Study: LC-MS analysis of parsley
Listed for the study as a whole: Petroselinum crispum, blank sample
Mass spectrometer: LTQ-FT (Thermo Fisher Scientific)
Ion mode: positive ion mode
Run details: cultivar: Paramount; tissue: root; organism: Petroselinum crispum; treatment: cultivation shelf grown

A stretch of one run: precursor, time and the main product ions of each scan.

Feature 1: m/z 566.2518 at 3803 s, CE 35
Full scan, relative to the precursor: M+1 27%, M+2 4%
    178.9972,"6"
    232.9760,"7"
    273.1457,"6"
    274.2102,"6"
    275.3053,"10"
    293.2142,"15"
    316.2149,"8"
    401.2935,"20"
    404.3478,"16"
    419.2430,"31"
    437.2259,"12"
    473.3571,"15"
    491.2789,"10"
    548.2802,"100"

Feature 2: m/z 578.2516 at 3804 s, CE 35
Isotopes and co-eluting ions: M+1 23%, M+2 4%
    274.1334,"14"
    285.1693,"65"
    287.2589,"33"
    328.2145,"13"
    413.2471,"61"
    416.2324,"18"
    431.2914,"41"
    448.7121,"8"
    449.3440,"13"
    485.3698,"28"
    503.3948,"9"
    516.3575,"11"
    559.5659,"48"
    560.3475,"100"

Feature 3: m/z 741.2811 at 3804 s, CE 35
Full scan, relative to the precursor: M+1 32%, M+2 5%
    594.3877,"100"
    595.3484,"35"
    612.2819,"41"
    613.4080,"11"
    723.3436,"6"
    724.3907,"3"

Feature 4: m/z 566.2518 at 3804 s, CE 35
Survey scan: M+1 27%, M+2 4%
    273.1670,"10"
    274.1595,"10"
    275.1723,"9"
    293.2808,"17"
    316.2864,"12"
    401.2903,"21"
    402.3040,"8"
    404.2444,"19"
    419.2728,"37"
    420.2624,"13"
    437.2367,"16"
    473.3184,"15"
    548.3267,"100"
    549.3184,"34"

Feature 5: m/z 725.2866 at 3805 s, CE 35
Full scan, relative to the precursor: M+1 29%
    233.0440,"2"
    277.2280,"13"
    320.1853,"12"
    364.3354,"3"
    431.2078,"5"
    449.2147,"12"
    527.4019,"2"
    578.2650,"5"
    579.3484,"2"
    596.3752,"100"
    706.4965,"3"
    707.4884,"6"

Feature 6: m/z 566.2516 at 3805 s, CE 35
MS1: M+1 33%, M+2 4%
    179.0326,"7"
    233.0529,"6"
    273.1861,"9"
    274.0819,"7"
    275.2552,"9"
    293.3117,"10"
    316.2521,"10"
    401.2465,"21"
    404.3201,"18"
    419.2498,"41"
    437.2816,"12"
    473.3387,"14"
    491.3521,"8"
    548.3033,"100"

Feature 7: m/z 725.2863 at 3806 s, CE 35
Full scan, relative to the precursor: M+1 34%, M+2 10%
    233.0901,"2"
    277.2802,"16"
    320.1351,"12"
    364.3692,"3"
    431.2476,"7"
    449.1907,"10"
    509.3228,"2"
    527.3265,"3"
    578.3523,"5"
    579.4104,"4"
    596.2979,"100"
    706.4854,"3"
    707.3979,"7"

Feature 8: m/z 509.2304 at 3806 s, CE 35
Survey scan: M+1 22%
    217.1953,"18"
    241.2103,"11"
    275.2008,"21"
    292.2208,"7"
    316.2745,"3"
    318.3378,"3"
    362.3190,"8"
    386.2849,"4"
    404.3424,"25"
    445.2946,"6"
    447.4360,"4"
    463.3013,"8"
    473.2754,"5"
    491.4058,"100"

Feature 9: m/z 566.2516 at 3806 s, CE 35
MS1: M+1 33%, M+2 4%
    179.0894,"8"
    273.1796,"10"
    274.1493,"11"
    275.1760,"12"
    293.2513,"13"
    316.2342,"11"
    401.2712,"24"
    404.2158,"16"
    419.2777,"45"
    420.2994,"17"
    437.1489,"17"
    473.3102,"14"
    548.3386,"100"
    549.3376,"36"

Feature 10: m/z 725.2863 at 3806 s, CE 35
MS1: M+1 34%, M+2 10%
    277.1609,"16"
    278.1963,"3"
    320.1614,"16"
    364.2881,"3"
    431.1954,"7"
    449.1734,"18"
    450.2728,"3"
    527.3181,"5"
    578.3490,"4"
    579.3768,"5"
    596.3146,"100"
    597.3499,"30"
    707.2701,"7"
    708.4706,"3"

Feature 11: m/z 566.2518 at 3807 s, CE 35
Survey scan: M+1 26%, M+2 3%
    178.9901,"8"
    273.1782,"10"
    274.0877,"6"
    275.2407,"10"
    293.2496,"10"
    316.2451,"10"
    401.2722,"23"
    404.4339,"17"
    419.2532,"52"
    437.3342,"14"
    473.3513,"16"
    491.2858,"7"
    504.4229,"5"
    548.2804,"100"

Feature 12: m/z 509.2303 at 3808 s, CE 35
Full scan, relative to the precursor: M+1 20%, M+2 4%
    170.9547,"4"
    217.0453,"20"
    241.1741,"10"
    251.0897,"3"
    275.2549,"23"
    292.1555,"8"
    318.2977,"4"
    358.2789,"4"
    362.2780,"9"
    404.3416,"27"
    445.4065,"6"
    463.2927,"11"
    473.3471,"4"
    491.3035,"100"

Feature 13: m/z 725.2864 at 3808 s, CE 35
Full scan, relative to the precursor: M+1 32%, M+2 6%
    233.0493,"3"
    277.1956,"16"
    278.2596,"4"
    320.1297,"18"
    364.3381,"4"
    431.2059,"8"
    449.2170,"18"
    527.2556,"4"
    578.4933,"5"
    579.4666,"5"
    596.3688,"100"
    597.3447,"32"
    707.4230,"8"
    708.3669,"3"

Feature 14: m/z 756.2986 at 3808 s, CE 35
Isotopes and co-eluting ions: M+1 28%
    235.1231,"8"
    417.1245,"15"
    431.3381,"16"
    449.3053,"13"
    506.2406,"9"
    577.3139,"44"
    591.2774,"21"
    595.3510,"62"
    609.3875,"56"
    627.2792,"100"
    681.4153,"84"
    724.3116,"35"
    737.4058,"12"
    738.4097,"20"

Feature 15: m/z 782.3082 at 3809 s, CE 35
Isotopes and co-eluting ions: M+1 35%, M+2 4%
    327.2421,"8"
    377.1464,"3"
    455.1611,"5"
    509.3559,"5"
    550.4296,"2"
    560.2484,"2"
    578.3296,"9"
    584.3739,"4"
    635.4265,"18"
    653.3951,"100"
    707.2776,"4"
    764.3371,"5"

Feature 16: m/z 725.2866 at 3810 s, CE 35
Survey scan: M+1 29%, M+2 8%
    233.0899,"2"
    270.1509,"2"
    277.2158,"14"
    320.1373,"15"
    364.3865,"3"
    431.1941,"8"
    449.2281,"15"
    450.2458,"3"
    527.3082,"5"
    578.4197,"4"
    579.3012,"4"
    596.2899,"100"
    597.3394,"24"
    707.3705,"7"

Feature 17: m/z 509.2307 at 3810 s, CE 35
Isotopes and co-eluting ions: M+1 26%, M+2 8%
    171.0580,"3"
    217.1573,"19"
    241.1748,"9"
    250.9523,"5"
    275.2619,"25"
    292.2302,"8"
    316.2883,"5"
    318.2683,"6"
    362.3332,"9"
    404.2539,"32"
    445.3260,"6"
    463.2933,"14"
    473.5505,"6"
    491.2606,"100"

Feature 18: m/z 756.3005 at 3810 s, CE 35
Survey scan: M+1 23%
    381.2109,"8"
    417.3839,"9"
    431.3485,"13"
    449.2648,"9"
    497.4171,"8"
    577.2807,"46"
    591.3989,"29"
    595.3202,"57"
    609.3819,"60"
    627.3062,"100"
    681.4620,"71"
    724.3932,"38"
    737.3792,"11"
    738.4018,"19"

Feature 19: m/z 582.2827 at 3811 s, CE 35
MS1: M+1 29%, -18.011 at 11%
    275.2653,"3"
    309.2956,"2"
    435.2773,"100"
    453.1780,"15"
    507.3837,"13"
    550.3320,"15"
    563.5618,"3"
    564.3612,"12"

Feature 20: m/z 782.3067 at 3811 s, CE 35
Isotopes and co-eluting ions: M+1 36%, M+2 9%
    327.2857,"8"
    455.3065,"5"
    509.3696,"3"
    560.2799,"3"
    578.3565,"9"
    584.4434,"2"
    635.4321,"21"
    653.3864,"100"
    707.4439,"4"
    764.4521,"4"

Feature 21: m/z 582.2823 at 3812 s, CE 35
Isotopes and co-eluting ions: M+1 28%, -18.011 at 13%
    435.3126,"100"
    453.1448,"17"
    507.3918,"10"
    550.3220,"11"
    563.5548,"5"
    564.3609,"14"

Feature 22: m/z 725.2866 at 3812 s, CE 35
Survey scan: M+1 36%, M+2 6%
    277.2349,"11"
    278.2761,"9"
    320.1450,"14"
    321.1458,"6"
    431.2570,"6"
    449.2657,"10"
    450.2464,"9"
    528.3325,"5"
    579.4161,"6"
    580.4117,"5"
    596.4163,"24"
    597.3552,"100"
    598.3016,"54"
    708.3979,"11"

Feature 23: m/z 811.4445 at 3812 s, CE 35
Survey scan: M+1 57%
    323.2070,"19"
    485.5792,"16"
    499.1227,"26"
    537.0781,"24"
    564.9145,"18"
    568.9000,"21"
    613.1782,"62"
    648.8964,"18"
    650.3800,"38"
    665.7399,"18"
    667.3386,"16"
    736.0665,"49"
    736.7402,"16"
    793.5873,"100"

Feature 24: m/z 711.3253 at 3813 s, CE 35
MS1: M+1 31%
    259.2462,"71"
    308.1355,"14"
    340.3047,"18"
    386.2641,"31"
    419.2333,"50"
    420.3573,"14"
    437.3849,"26"
    455.1870,"22"
    491.3445,"30"
    548.1240,"23"
    566.3563,"97"
    584.2298,"100"
    692.5033,"23"
    693.4651,"38"

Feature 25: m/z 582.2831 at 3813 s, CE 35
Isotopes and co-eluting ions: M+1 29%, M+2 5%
    275.1913,"2"
    435.3247,"100"
    453.2092,"18"
    507.3536,"10"
    550.3839,"9"
    563.4615,"3"
    564.4041,"13"

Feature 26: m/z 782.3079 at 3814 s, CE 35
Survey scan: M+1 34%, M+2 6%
    327.3397,"7"
    455.2732,"5"
    509.3759,"3"
    560.4015,"4"
    578.3364,"8"
    584.4461,"3"
    635.2844,"17"
    653.3759,"100"
    707.4206,"4"
    764.4877,"4"

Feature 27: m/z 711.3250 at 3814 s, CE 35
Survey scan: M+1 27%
    259.0621,"48"
    273.9241,"19"
    308.0779,"19"
    340.3111,"14"
    342.4116,"15"
    386.3103,"43"
    437.3942,"14"
    491.5687,"14"
    564.5410,"21"
    566.2840,"57"
    584.2859,"100"
    647.3657,"16"
    692.6119,"17"
    693.5574,"57"

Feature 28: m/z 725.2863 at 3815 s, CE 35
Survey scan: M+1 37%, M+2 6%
    277.1866,"12"
    278.2441,"7"
    320.2161,"12"
    321.2510,"5"
    449.1032,"10"
    450.2429,"8"
    528.3539,"7"
    579.3906,"6"
    580.3906,"5"
    596.4561,"22"
    597.3597,"100"
    598.3224,"56"
    708.3492,"11"
    709.4077,"7"

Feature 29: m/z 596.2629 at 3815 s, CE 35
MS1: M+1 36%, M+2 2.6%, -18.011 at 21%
    277.2346,"3"
    417.2723,"2"
    435.3224,"9"
    449.2164,"3"
    467.2480,"16"
    489.2100,"3"
    521.2695,"5"
    546.2642,"4"
    564.2325,"100"
    577.3334,"11"
    578.4624,"10"

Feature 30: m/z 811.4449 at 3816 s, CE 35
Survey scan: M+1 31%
    411.3679,"19"
    419.2028,"18"
    551.3336,"23"
    567.2309,"22"
    607.4261,"28"
    611.6668,"16"
    663.4360,"23"
    723.5974,"21"
    730.4465,"28"
    744.5732,"20"
    765.6152,"19"
    783.1318,"19"
    787.6909,"19"
    793.5799,"100"

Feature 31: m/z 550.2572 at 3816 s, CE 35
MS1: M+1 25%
    242.1808,"12"
    265.1748,"17"
    351.2896,"36"
    372.4301,"32"
    381.1635,"14"
    393.3002,"11"
    403.2416,"12"
    421.3492,"100"
    475.3446,"17"
    506.3732,"10"
    513.3447,"12"
    514.4979,"14"
    531.4782,"39"
    532.3759,"61"

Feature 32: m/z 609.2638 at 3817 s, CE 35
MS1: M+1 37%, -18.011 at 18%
    461.3122,"94"
    462.3876,"25"
    533.2765,"22"
    545.0997,"20"
    547.3995,"13"
    548.3438,"21"
    559.2870,"20"
    565.2295,"25"
    572.3585,"13"
    576.5794,"15"
    577.3713,"19"
    590.4388,"86"
    591.3334,"100"
    599.8787,"29"

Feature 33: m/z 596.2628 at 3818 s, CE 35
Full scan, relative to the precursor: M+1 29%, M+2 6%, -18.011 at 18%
    277.3228,"3"
    321.1974,"2"
    364.2822,"2"
    435.2803,"10"
    449.2138,"4"
    450.2864,"2"
    467.2781,"22"
    489.3325,"6"
    521.3906,"5"
    546.3720,"4"
    564.2725,"100"
    577.3368,"11"
    578.2862,"13"

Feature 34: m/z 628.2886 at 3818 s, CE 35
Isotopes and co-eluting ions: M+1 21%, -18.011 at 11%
    467.3373,"6"
    564.0942,"7"
    596.2451,"100"
    609.3511,"4"
    610.4573,"3"

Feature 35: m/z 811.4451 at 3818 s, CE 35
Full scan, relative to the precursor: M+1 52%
    377.0861,"40"
    455.6638,"60"
    496.4791,"33"
    615.8277,"37"
    682.2613,"36"
    690.9982,"37"
    702.0374,"40"
    710.6692,"46"
    714.7654,"37"
    716.4943,"35"
    765.1402,"45"
    767.2753,"100"
    777.1331,"52"
    792.6146,"68"

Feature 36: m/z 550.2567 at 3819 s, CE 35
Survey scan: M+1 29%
    242.1616,"12"
    265.1892,"20"
    351.2684,"40"
    372.3518,"23"
    381.2440,"9"
    393.2576,"9"
    421.3417,"100"
    475.3080,"16"
    493.3553,"10"
    506.3300,"13"
    514.3115,"13"
    531.3131,"34"
    532.3250,"69"
    533.3605,"8"

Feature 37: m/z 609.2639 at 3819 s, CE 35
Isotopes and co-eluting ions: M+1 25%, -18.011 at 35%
    461.2889,"100"
    462.2592,"19"
    479.2683,"34"
    480.3125,"14"
    533.3217,"26"
    534.2374,"14"
    535.5220,"24"
    549.5129,"27"
    559.3548,"25"
    563.5361,"17"
    577.2318,"54"
    590.6395,"50"
    591.3755,"92"
    599.6489,"12"

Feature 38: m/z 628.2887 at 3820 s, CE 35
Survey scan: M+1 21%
    467.2132,"3"
    564.2177,"9"
    596.2126,"100"
    609.4688,"3"
    610.4236,"2"

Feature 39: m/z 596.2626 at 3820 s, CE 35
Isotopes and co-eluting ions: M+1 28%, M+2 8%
    321.2629,"2"
    417.3832,"3"
    435.2426,"13"
    449.3398,"6"
    467.2767,"23"
    489.3382,"5"
    521.3483,"5"
    546.3282,"6"
    564.2010,"100"
    577.4816,"8"
    578.3251,"13"

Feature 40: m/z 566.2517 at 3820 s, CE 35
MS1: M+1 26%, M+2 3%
    274.1041,"4"
    275.1666,"2"
    335.1736,"2"
    336.2556,"3"
    419.3138,"26"
    420.3054,"66"
    421.2806,"100"
    437.1629,"5"
    438.2163,"18"
    439.3085,"18"
    492.3085,"6"
    493.3484,"8"
    549.2650,"7"
    550.3159,"19"

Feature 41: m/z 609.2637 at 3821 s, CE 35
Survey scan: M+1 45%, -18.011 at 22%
    461.3693,"67"
    462.3371,"25"
    479.1888,"23"
    480.2718,"21"
    531.1833,"13"
    533.2085,"41"
    534.1216,"14"
    559.3231,"30"
    564.3602,"19"
    572.3903,"17"
    577.3380,"38"
    590.4291,"59"
    591.4511,"100"
    599.7180,"14"

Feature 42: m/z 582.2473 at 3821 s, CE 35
    275.3137,"3"
    350.2750,"3"
    435.3400,"100"
    453.2153,"16"
    489.2693,"3"
    507.3806,"17"
    550.3889,"5"
    563.4857,"5"
    564.3899,"29"

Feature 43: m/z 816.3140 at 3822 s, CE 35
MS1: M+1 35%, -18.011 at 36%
    419.3433,"3"
    511.4258,"4"
    543.4772,"2"
    576.2814,"3"
    584.2759,"3"
    594.3715,"6"
    612.3104,"30"
    651.3760,"13"
    669.3922,"29"
    670.3425,"4"
    687.3431,"100"
    723.3930,"5"
    741.4058,"16"
    798.4161,"8"

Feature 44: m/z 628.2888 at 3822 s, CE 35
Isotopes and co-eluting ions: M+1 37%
    467.3124,"3"
    564.2106,"6"
    596.2159,"100"
    609.3643,"5"
    610.3344,"3"

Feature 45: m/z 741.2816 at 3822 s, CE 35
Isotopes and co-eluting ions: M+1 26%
    378.2250,"3"
    491.3152,"5"
    546.2461,"2"
    547.2142,"2"
    550.3319,"8"
    594.3120,"100"
    595.3019,"3"
    612.3546,"99"
    705.3548,"3"
    722.2896,"6"
    723.2941,"20"

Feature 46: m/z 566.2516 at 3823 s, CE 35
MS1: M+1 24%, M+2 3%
    181.0976,"2"
    274.1295,"3"
    336.2009,"4"
    403.3074,"3"
    419.3084,"20"
    420.3047,"53"
    421.2879,"100"
    437.1254,"3"
    438.2484,"9"
    439.2979,"18"
    492.4227,"5"
    493.3678,"8"
    549.4011,"5"
    550.3570,"16"

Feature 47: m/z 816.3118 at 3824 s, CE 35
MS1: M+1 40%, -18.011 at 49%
    419.2427,"4"
    511.3591,"3"
    584.4003,"3"
    594.2806,"8"
    595.1658,"2"
    612.3403,"29"
    651.3692,"14"
    669.3383,"30"
    670.4232,"4"
    687.3649,"100"
    723.2958,"4"
    741.3122,"15"
    798.4860,"7"

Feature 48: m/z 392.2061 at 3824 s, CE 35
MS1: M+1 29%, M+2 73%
    128.0032,"21"
    145.9829,"100"
    148.9491,"26"
    200.1310,"16"
    229.2758,"14"
    257.1908,"77"
    268.2817,"24"
    272.2458,"12"
    310.3034,"22"
    314.2155,"31"
    332.3570,"20"
    356.3036,"31"
    373.2505,"19"
    374.2928,"81"

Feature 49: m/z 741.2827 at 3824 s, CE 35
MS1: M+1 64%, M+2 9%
    378.2211,"3"
    546.1643,"4"
    550.3669,"6"
    576.3480,"3"
    594.3538,"100"
    595.2728,"2"
    612.3386,"81"
    665.3320,"4"
    704.4515,"3"
    722.3028,"8"
    723.3629,"17"

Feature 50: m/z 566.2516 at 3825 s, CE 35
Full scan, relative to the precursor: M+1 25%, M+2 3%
    274.3020,"3"
    275.2830,"2"
    336.1874,"2"
    403.3271,"3"
    419.3012,"18"
    420.3280,"46"
    421.3470,"100"
    437.1881,"2"
    438.1343,"8"
    439.1974,"18"
    492.4487,"2"
    493.3896,"10"
    549.2322,"3"
    550.3031,"19"

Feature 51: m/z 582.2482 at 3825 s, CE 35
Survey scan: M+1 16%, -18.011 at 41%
    257.1307,"2"
    275.3299,"3"
    333.0599,"2"
    350.1642,"3"
    369.2881,"3"
    435.3203,"100"
    439.1321,"2"
    453.2431,"16"
    489.2988,"6"
    507.3403,"18"
    550.3521,"6"
    563.5367,"11"
    564.3876,"44"

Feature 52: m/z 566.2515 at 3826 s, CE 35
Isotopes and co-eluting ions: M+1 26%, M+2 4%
    274.1088,"3"
    334.0812,"3"
    419.2784,"100"
    420.3787,"30"
    437.1667,"23"
    438.3291,"5"
    473.3182,"2"
    491.3351,"8"
    492.3214,"3"
    548.3423,"10"
    549.3358,"5"

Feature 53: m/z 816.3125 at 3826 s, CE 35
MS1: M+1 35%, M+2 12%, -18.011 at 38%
    419.3039,"4"
    511.3574,"3"
    584.3659,"2"
    594.3342,"8"
    612.2503,"34"
    651.4092,"11"
    669.3810,"32"
    670.4580,"3"
    687.3244,"100"
    723.2562,"3"
    741.3653,"18"
    797.4852,"2"
    798.4354,"5"

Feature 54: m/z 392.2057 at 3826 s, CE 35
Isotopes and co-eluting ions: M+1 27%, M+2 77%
    127.9816,"24"
    145.9625,"98"
    149.0051,"19"
    173.1175,"15"
    200.1702,"13"
    229.2283,"13"
    257.1832,"76"
    268.2488,"20"
    310.2130,"28"
    314.2896,"21"
    328.3025,"11"
    332.2932,"22"
    356.2672,"43"
    374.3015,"100"

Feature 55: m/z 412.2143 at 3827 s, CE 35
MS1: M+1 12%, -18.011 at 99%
    323.0836,"11"
    334.1868,"12"
    350.2446,"10"
    352.4088,"10"
    366.3951,"11"
    368.1375,"11"
    376.3496,"14"
    380.2429,"19"
    384.0740,"12"
    389.7617,"11"
    393.2606,"43"
    394.2566,"100"
    395.1993,"14"
    402.9847,"25"

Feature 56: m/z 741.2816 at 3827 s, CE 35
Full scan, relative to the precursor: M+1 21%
    546.1566,"4"
    550.2556,"4"
    593.2676,"3"
    594.3909,"100"
    595.2808,"4"
    611.1307,"4"
    612.2982,"73"
    665.3639,"2"
    666.2866,"3"
    705.3669,"6"
    722.4198,"7"
    723.3358,"17"

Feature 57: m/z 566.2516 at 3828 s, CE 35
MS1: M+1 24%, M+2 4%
    178.9871,"2"
    274.1539,"3"
    334.1282,"4"
    401.2830,"3"
    404.2674,"2"
    419.2546,"100"
    437.2946,"15"
    491.3443,"9"
    548.3427,"13"

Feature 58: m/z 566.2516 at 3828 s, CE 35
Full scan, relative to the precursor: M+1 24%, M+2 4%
    179.0698,"3"
    274.2038,"4"
    334.1237,"3"
    401.2184,"3"
    419.3011,"100"
    420.2735,"28"
    437.1845,"22"
    438.2733,"5"
    473.2747,"2"
    491.3174,"8"
    492.4099,"3"
    548.3156,"14"
    549.3475,"6"

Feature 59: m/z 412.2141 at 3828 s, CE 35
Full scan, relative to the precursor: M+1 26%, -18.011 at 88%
    283.1210,"15"
    347.3296,"17"
    366.3311,"43"
    367.3133,"17"
    370.4382,"15"
    371.4417,"9"
    380.1949,"21"
    384.1054,"10"
    389.8045,"13"
    393.3972,"100"
    394.3131,"88"
    395.2578,"23"
    399.0992,"9"
    402.6598,"29"

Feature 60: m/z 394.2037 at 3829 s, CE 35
    234.2099,"7"
    245.2906,"12"
    263.2386,"7"
    273.2942,"48"
    275.2978,"12"
    288.1873,"7"
    291.3398,"9"
    307.1637,"92"
    318.1989,"100"
    322.2988,"11"
    350.3178,"34"
    362.1725,"67"
    375.2414,"8"
    376.2917,"20"

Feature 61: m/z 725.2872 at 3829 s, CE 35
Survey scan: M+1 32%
    270.2676,"3"
    277.0866,"14"
    320.1554,"9"
    398.3512,"4"
    431.3011,"5"
    449.2316,"10"
    527.3409,"3"
    538.5821,"8"
    577.4181,"5"
    578.3755,"9"
    579.4100,"3"
    596.2880,"100"
    706.3821,"65"
    707.4144,"44"

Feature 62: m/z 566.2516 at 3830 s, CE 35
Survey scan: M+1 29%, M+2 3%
    179.0572,"3"
    274.1423,"2"
    291.2521,"2"
    334.1267,"3"
    401.2903,"5"
    419.2547,"100"
    437.1633,"20"
    473.3680,"3"
    491.2964,"11"
    548.3091,"17"

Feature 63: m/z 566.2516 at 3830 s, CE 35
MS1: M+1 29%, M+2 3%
    178.9660,"3"
    274.1122,"4"
    275.3089,"2"
    334.1973,"3"
    401.2125,"3"
    419.2794,"100"
    420.3235,"31"
    437.1586,"25"
    438.2074,"7"
    473.2816,"3"
    491.3284,"9"
    492.3368,"4"
    548.3187,"16"
    549.3410,"7"

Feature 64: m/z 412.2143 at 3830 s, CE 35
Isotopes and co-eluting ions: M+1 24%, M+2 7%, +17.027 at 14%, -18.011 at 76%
    273.2522,"11"
    283.1725,"10"
    291.2490,"16"
    292.6976,"7"
    317.2052,"13"
    348.3858,"11"
    366.2823,"18"
    370.1185,"14"
    375.3785,"8"
    393.2643,"100"
    394.2337,"98"
    395.1153,"17"
    402.6831,"19"
    403.4355,"11"

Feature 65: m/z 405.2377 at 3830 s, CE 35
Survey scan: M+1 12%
    130.0635,"6"
    159.0706,"10"
    194.9706,"23"
    196.0474,"70"
    213.1597,"39"
    239.0898,"19"
    258.1736,"8"
    276.1697,"31"
    294.2619,"20"
    359.2601,"4"
    369.2755,"5"
    370.2946,"10"
    387.2873,"100"
    388.2801,"21"

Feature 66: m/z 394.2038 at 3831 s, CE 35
    229.1331,"6"
    234.2839,"8"
    245.2109,"10"
    263.2611,"7"
    273.1929,"45"
    275.2530,"13"
    291.2952,"9"
    307.1548,"81"
    318.2198,"100"
    322.2731,"9"
    333.3533,"6"
    350.3170,"42"
    362.2712,"63"
    376.3556,"15"

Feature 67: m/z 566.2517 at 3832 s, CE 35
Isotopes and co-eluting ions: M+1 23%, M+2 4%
    179.0157,"4"
    259.2820,"3"
    273.2253,"3"
    274.1638,"3"
    291.2784,"2"
    316.3141,"3"
    334.2401,"2"
    401.3203,"6"
    404.3104,"4"
    419.2704,"100"
    437.1151,"23"
    473.3589,"3"
    491.2741,"11"
    548.2583,"27"

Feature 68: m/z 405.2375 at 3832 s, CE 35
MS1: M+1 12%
    129.9889,"6"
    150.0903,"4"
    159.0021,"8"
    195.1249,"28"
    196.0456,"69"
    213.1260,"44"
    239.0748,"22"
    258.1753,"7"
    276.2161,"28"
    294.2126,"21"
    359.1189,"6"
    370.3822,"8"
    387.2591,"100"
    388.3727,"18"

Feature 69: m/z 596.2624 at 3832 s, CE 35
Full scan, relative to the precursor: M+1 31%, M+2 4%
    417.2820,"6"
    435.2675,"24"
    436.3785,"6"
    449.3091,"7"
    467.3049,"22"
    468.3270,"7"
    489.2821,"7"
    521.3561,"13"
    546.3961,"7"
    552.4528,"13"
    564.2706,"100"
    565.3345,"27"
    578.3821,"19"
    579.3561,"10"

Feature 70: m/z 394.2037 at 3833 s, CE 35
    234.2525,"8"
    245.1505,"10"
    263.1983,"8"
    273.2148,"45"
    275.1925,"9"
    288.2703,"6"
    291.2009,"9"
    307.1757,"83"
    318.2144,"100"
    322.2244,"11"
    333.3677,"5"
    350.3581,"38"
    362.1788,"63"
    376.2121,"14"

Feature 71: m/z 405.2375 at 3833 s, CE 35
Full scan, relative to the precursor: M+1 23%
    129.9772,"7"
    150.1059,"3"
    159.0317,"6"
    195.1014,"27"
    196.0763,"74"
    213.1168,"46"
    239.1186,"20"
    258.2040,"8"
    276.2097,"30"
    294.2200,"20"
    359.1936,"8"
    370.3437,"8"
    387.2462,"100"
    388.2972,"18"

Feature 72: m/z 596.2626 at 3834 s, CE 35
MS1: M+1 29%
    435.2675,"26"
    449.2765,"10"
    467.2286,"24"
    468.3430,"7"
    489.2938,"8"
    520.5535,"7"
    521.3558,"16"
    546.3364,"8"
    552.4633,"22"
    553.5411,"7"
    564.2284,"100"
    565.2716,"30"
    578.3657,"26"
    579.4019,"13"

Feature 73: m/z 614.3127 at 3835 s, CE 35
    435.2081,"10"
    454.1838,"10"
    467.3519,"39"
    485.1545,"20"
    539.2983,"15"
    552.4962,"9"
    564.2111,"30"
    567.3930,"11"
    569.5346,"9"
    570.4567,"9"
    576.9927,"10"
    582.3085,"36"
    595.3502,"39"
    596.3389,"100"

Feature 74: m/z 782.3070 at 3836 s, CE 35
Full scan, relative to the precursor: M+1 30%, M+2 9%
    327.1538,"3"
    509.3524,"3"
    532.3373,"6"
    550.2406,"5"
    560.3376,"15"
    578.3182,"31"
    618.3834,"3"
    635.4017,"30"
    653.4030,"100"
    707.4036,"7"
    764.4217,"6"

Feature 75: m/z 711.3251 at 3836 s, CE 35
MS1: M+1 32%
    259.1122,"73"
    308.2244,"28"
    386.3920,"19"
    388.3643,"21"
    419.2590,"40"
    437.3853,"34"
    548.2686,"24"
    564.4136,"24"
    566.3851,"100"
    582.3328,"19"
    583.8169,"15"
    584.4968,"49"
    692.5785,"24"
    693.5102,"38"

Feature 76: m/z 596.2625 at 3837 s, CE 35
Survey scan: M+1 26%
    417.2733,"6"
    435.2534,"19"
    436.3159,"6"
    449.2366,"10"
    467.3065,"23"
    503.1828,"7"
    521.3343,"22"
    546.3225,"6"
    552.4742,"34"
    553.4459,"12"
    564.2271,"100"
    565.2748,"28"
    578.4299,"37"
    579.3903,"15"

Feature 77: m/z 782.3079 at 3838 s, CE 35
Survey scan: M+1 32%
    327.3124,"5"
    377.2631,"3"
    455.2170,"3"
    509.4448,"4"
    532.2767,"7"
    550.2873,"5"
    560.2916,"17"
    577.7516,"2"
    578.3558,"24"
    618.4078,"2"
    635.3349,"40"
    653.4493,"100"
    707.4495,"8"
    764.3671,"5"

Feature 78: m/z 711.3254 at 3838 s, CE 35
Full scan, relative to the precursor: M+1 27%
    259.1693,"79"
    274.0457,"26"
    290.2672,"22"
    308.2457,"48"
    386.4177,"22"
    419.2815,"36"
    437.3205,"50"
    491.2960,"23"
    548.3797,"37"
    564.3497,"36"
    566.4002,"90"
    584.2612,"100"
    692.5552,"40"
    693.3824,"53"

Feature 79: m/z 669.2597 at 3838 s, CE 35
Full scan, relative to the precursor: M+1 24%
    233.1123,"5"
    308.1355,"100"
    316.3734,"2"
    362.2776,"48"
    501.2349,"2"
    539.9662,"6"
    586.5977,"3"
    594.7060,"3"
    604.8268,"3"
    635.8382,"2"
    636.7199,"3"
    650.6463,"7"
    651.4913,"12"
    660.6039,"4"

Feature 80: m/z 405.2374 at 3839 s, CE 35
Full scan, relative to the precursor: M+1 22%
    195.1513,"32"
    196.0452,"100"
    197.0356,"25"
    213.0601,"62"
    214.1624,"12"
    239.1039,"27"
    276.2029,"32"
    277.2356,"13"
    294.1574,"22"
    295.1526,"10"
    370.3919,"8"
    387.2938,"97"
    388.2971,"84"
    389.3077,"12"

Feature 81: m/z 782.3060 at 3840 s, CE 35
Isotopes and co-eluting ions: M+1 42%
    327.2404,"7"
    377.1281,"2"
    455.1959,"3"
    506.2047,"2"
    509.2642,"3"
    532.4408,"9"
    550.4917,"4"
    560.3549,"20"
    578.3316,"25"
    635.3868,"38"
    653.3441,"100"
    707.4582,"7"
    763.8507,"3"
    764.5766,"3"

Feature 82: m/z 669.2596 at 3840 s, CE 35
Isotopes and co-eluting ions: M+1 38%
    233.0293,"5"
    290.1463,"2"
    308.1711,"100"
    316.1860,"4"
    362.2512,"57"
    472.1700,"2"
    522.2249,"4"
    539.9935,"3"
    548.6467,"2"
    594.5878,"2"
    636.3325,"5"
    637.5164,"2"
    651.1240,"15"
    653.2360,"2"

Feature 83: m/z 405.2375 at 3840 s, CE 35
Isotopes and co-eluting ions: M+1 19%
    195.1194,"30"
    196.0331,"98"
    197.1772,"26"
    213.0966,"62"
    214.1132,"14"
    239.0868,"29"
    276.2880,"35"
    277.2545,"17"
    294.2293,"23"
    295.2585,"11"
    370.2352,"9"
    387.2971,"100"
    388.2988,"86"
    389.3907,"13"

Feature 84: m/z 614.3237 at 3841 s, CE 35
    307.1282,"13"
    308.1948,"9"
    348.3058,"7"
    434.7573,"7"
    467.2474,"55"
    485.3825,"18"
    538.3406,"8"
    539.3240,"18"
    564.3644,"9"
    569.3585,"10"
    570.4107,"8"
    582.3481,"30"
    595.3693,"29"
    596.3354,"100"

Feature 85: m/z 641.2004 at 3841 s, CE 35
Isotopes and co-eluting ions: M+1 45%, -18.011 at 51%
    254.0301,"13"
    299.1519,"12"
    323.2203,"10"
    325.0690,"7"
    351.1960,"37"
    363.2358,"10"
    443.2949,"8"
    459.1701,"20"
    469.1735,"10"
    487.2552,"90"
    577.3553,"11"
    605.3887,"28"
    622.6561,"39"
    623.2592,"100"

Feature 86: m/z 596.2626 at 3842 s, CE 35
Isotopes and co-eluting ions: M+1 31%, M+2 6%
    435.3568,"17"
    449.4052,"6"
    467.1764,"17"
    489.3884,"4"
    493.4627,"3"
    503.3245,"11"
    520.2381,"7"
    521.4145,"30"
    546.4592,"4"
    552.4127,"30"
    560.4097,"4"
    564.2471,"100"
    577.5170,"7"
    578.4338,"29"

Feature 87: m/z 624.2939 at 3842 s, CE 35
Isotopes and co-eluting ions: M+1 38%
    188.0252,"21"
    215.0962,"13"
    273.1568,"32"
    275.3097,"28"
    316.2534,"20"
    332.2674,"11"
    401.2979,"51"
    419.2635,"63"
    487.2365,"19"
    488.3148,"9"
    495.2133,"10"
    531.2837,"9"
    605.7124,"38"
    606.3836,"100"

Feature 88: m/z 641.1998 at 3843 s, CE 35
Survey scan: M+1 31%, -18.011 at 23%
    254.0168,"7"
    299.1305,"12"
    323.2331,"7"
    351.2296,"34"
    363.1630,"18"
    443.2299,"11"
    459.1631,"13"
    469.2856,"13"
    487.1602,"78"
    499.0720,"14"
    577.3995,"14"
    605.3951,"8"
    622.5789,"22"
    623.2151,"100"

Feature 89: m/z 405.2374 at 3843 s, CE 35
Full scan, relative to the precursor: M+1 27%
    195.1345,"26"
    196.0504,"87"
    197.1511,"32"
    213.0529,"47"
    214.1232,"16"
    239.0740,"25"
    240.1634,"9"
    276.2117,"31"
    277.2474,"20"
    294.2070,"12"
    295.2803,"9"
    387.2822,"68"
    388.3138,"100"
    389.3489,"13"

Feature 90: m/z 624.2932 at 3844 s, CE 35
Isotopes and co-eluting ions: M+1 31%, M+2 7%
    187.9752,"18"
    214.9509,"6"
    241.2674,"7"
    273.2396,"17"
    275.2200,"27"
    286.2336,"7"
    298.3588,"6"
    316.3467,"14"
    332.3268,"12"
    401.3570,"46"
    419.2317,"57"
    487.2300,"9"
    549.2543,"6"
    606.2601,"100"

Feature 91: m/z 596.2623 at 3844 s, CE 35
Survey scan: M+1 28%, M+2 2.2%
    417.3020,"5"
    435.2735,"16"
    466.7821,"4"
    467.4235,"10"
    489.3313,"4"
    503.2711,"9"
    520.4028,"7"
    521.3340,"22"
    546.4269,"4"
    552.3810,"24"
    560.4164,"4"
    564.2717,"100"
    577.5366,"5"
    578.4545,"20"
